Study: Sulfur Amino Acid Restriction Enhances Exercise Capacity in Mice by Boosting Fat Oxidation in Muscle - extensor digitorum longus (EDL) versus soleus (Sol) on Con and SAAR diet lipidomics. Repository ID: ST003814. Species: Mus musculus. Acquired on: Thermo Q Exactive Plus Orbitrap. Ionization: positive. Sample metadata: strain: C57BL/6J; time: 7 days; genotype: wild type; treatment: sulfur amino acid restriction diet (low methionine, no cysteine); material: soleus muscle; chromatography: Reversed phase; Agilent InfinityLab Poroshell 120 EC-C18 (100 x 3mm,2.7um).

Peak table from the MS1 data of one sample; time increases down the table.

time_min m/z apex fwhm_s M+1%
13.24 638.607 1.5e5 17 -
13.24 872.781 1.5e5 11 79
13.24 681.579 7.3e4 8 -
13.26 576.465 6.1e5 13 36
13.26 627.475 3.4e5 14 42
13.26 858.764 2.9e5 21 79
13.26 648.522 2.3e5 13 -
13.26 620.492 1.7e5 17 -
13.26 411.382 1.1e5 13 -
13.28 845.752 3.5e5 21 -
13.28 728.519 2.9e5 11 44
13.28 569.362 1.3e5 13 -
13.28 344.227 1.1e5 336 -
13.28 590.480 9.6e4 11 -
13.28 641.492 9.2e4 10 -
13.31 613.460 2.5e5 11 46
13.31 758.559 1.7e5 18 -
13.31 685.047 1.3e5 18 -
13.31 383.351 1.1e5 10 -
13.31 550.217 8.7e4 366 -
13.31 814.557 7.2e4 6 -
13.31 528.410 6.9e4 21 -
13.33 421.284 3.6e5 10 30
13.33 631.574 9.6e4 7 -
13.33 900.550 8.6e4 8 -
13.33 462.146 7.1e4 17 -
13.33 798.707 6.7e4 18 -
13.35 878.568 6.8e5 10 53
13.35 609.592 4.0e5 11 37
13.35 766.552 3.8e5 10 58
13.35 752.536 2.0e5 11 41
13.35 778.552 1.6e5 10 -
13.35 381.335 1.2e5 7 -
13.35 630.450 1.0e5 11 -
13.35 385.349 8.0e4 14 -
13.38 762.505 6.5e5 11 58
13.38 399.177 3.4e5 99 29
13.38 814.535 1.2e5 7 -
13.40 854.569 6.9e5 8 59
13.40 744.552 2.1e5 11 38
13.40 784.488 1.5e5 10 -
13.40 551.539 1.5e5 10 -
13.40 729.591 1.5e5 10 -
13.40 802.534 1.4e5 11 62
13.40 533.383 1.1e5 7 -
13.40 714.504 9.8e4 7 -
13.40 901.804 9.3e4 25 -
13.40 284.330 7.7e4 31 -
13.40 533.529 7.0e4 8 -
13.42 998.288 1.3e5 8 89
13.42 768.554 1.1e5 8 -
13.42 876.549 1.0e5 6 -
13.42 573.521 9.0e4 10 -
13.42 526.483 8.7e4 13 -
13.42 327.201 8.3e4 329 -
13.42 848.734 7.3e4 30 -
13.42 664.659 6.9e4 17 -
13.45 519.513 2.3e5 10 -
13.45 937.528 1.7e5 10 67
13.45 910.510 1.4e5 10 41
13.45 568.566 1.3e5 10 -
13.45 888.774 8.0e4 17 -
13.47 705.589 4.5e5 10 50
13.47 534.451 2.9e5 13 -
13.47 469.328 1.5e5 17 -
13.47 548.467 1.1e5 10 -
13.47 421.367 7.5e4 10 -
13.47 862.751 6.9e4 11 -
13.49 564.429 6.9e5 11 36
13.49 491.409 3.0e5 11 -
13.49 524.373 2.7e5 8 39
13.49 608.597 2.0e5 14 -
13.49 569.384 2.0e5 8 -
13.49 591.570 1.1e5 10 -
13.49 368.352 1.1e5 7 -
13.49 547.402 1.0e5 10 -
13.49 578.513 9.6e4 7 -
13.49 307.190 9.3e4 7 -
13.49 658.483 9.1e4 14 -
13.49 780.532 8.8e4 8 -
13.49 432.279 8.4e4 45 -
13.52 489.441 6.9e5 10 37
13.52 412.318 6.5e5 10 28
13.52 521.529 6.1e5 10 42
13.52 435.394 4.3e5 10 25
13.52 768.532 3.0e5 10 61
13.52 477.441 2.9e5 10 32
13.52 463.425 2.6e5 10 42
13.52 546.451 2.1e5 13 43
13.52 416.388 1.9e5 10 -
13.52 520.436 1.8e5 14 -
13.52 678.676 1.7e5 13 -
13.52 754.516 1.4e5 10 -
13.52 594.618 1.3e5 11 -
13.52 620.633 1.0e5 8 -
13.52 510.524 7.9e4 13 -
13.52 566.587 7.1e4 6 -
13.54 608.633 2.1e5 11 42
13.54 727.671 1.1e5 8 -
13.54 543.510 9.6e4 8 -
